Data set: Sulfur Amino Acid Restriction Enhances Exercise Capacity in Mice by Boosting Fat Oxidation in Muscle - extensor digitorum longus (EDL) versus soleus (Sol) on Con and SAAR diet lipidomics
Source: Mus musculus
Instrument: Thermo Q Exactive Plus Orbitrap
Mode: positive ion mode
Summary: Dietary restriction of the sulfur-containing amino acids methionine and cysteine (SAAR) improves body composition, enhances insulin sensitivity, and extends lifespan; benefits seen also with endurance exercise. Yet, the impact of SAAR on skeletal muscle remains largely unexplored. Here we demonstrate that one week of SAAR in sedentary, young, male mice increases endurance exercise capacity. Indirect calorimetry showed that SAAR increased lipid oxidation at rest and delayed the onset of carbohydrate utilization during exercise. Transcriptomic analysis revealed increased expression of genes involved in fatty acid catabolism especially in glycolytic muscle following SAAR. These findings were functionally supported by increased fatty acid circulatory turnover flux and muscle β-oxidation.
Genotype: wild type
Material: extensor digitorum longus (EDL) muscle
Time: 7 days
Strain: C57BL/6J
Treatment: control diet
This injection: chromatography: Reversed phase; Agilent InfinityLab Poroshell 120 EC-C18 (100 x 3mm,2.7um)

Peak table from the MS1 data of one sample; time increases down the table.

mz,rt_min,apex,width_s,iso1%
620.436,7.60,6.6e5,13,-
344.185,7.60,5.8e5,7,-
347.255,7.60,5.7e5,13,-
293.211,7.60,5.0e5,18,-
448.239,7.60,4.4e5,10,-
436.240,7.60,4.2e5,13,-
393.262,7.60,4.2e5,47,-
343.224,7.60,4.1e5,77,-
296.193,7.60,4.0e5,10,-
382.331,7.60,4.0e5,21,-
449.287,7.60,3.3e5,29,-
404.300,7.60,3.3e5,8,-
325.273,7.62,2.0e6,21,23
386.326,7.62,1.5e6,14,-
428.336,7.62,1.1e6,63,23
348.238,7.62,1.1e6,8,-
263.200,7.62,1.0e6,99,-
424.378,7.62,9.6e5,13,-
510.415,7.62,5.4e5,40,-
496.399,7.62,5.4e5,46,-
397.295,7.62,4.9e5,43,-
433.292,7.62,3.8e5,19,-
288.253,7.62,3.7e5,15,-
303.159,7.62,3.4e5,7,-
586.431,7.62,3.4e5,54,-
298.346,7.64,1.2e6,13,-
484.384,7.64,1.0e6,11,-
251.237,7.64,7.7e5,10,-
484.399,7.64,7.5e5,40,-
576.410,7.64,7.2e5,11,-
854.583,7.64,6.8e5,10,49
436.378,7.64,6.8e5,11,-
468.309,7.64,6.0e5,11,-
526.410,7.64,5.1e5,64,-
368.352,7.64,4.8e5,7,-
427.268,7.64,4.0e5,33,-
360.274,7.64,3.2e5,19,-
810.557,7.67,1.2e6,10,41
410.362,7.67,9.3e5,13,27
381.109,7.67,4.4e5,7,-
